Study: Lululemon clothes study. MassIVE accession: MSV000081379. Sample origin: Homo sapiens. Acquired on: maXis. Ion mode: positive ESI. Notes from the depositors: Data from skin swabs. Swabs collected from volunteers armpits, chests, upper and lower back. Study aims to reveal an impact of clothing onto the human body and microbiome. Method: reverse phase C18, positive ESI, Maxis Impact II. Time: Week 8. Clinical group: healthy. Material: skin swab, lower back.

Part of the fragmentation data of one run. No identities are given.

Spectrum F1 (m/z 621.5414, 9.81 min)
117.090 4
194.930 4
203.091 4
278.727 4
307.952 5
360.234 5
381.245 4
524.343 4
604.601 5
621.539 100

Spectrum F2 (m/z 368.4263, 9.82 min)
203.171 12
233.104 20
273.216 20
366.113 15
366.147 20
366.406 10
368.421 100

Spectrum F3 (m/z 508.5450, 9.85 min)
115.077 17
142.939 32
153.006 16
239.222 14
256.271 28
257.267 14
284.299 13
505.325 17
505.415 14
508.547 100

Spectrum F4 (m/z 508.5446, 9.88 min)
142.937 11
157.128 9
206.863 9
256.251 9
257.276 12
270.323 13
313.915 9
336.815 11
340.333 10
508.544 100

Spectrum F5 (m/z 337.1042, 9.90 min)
134.999 6
184.137 9
277.134 7
279.113 7
292.233 6
295.164 6
335.092 7
335.189 13
335.337 7
337.103 100

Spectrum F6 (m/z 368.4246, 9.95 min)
177.006 10
184.889 18
225.125 10
252.876 14
268.261 13
301.199 10
364.666 8
366.189 10
368.425 100

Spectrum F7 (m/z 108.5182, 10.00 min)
86.991 76
87.008 100
88.002 71
89.975 48
97.000 45
98.010 66
99.011 50
100.015 62
100.034 59
106.015 64
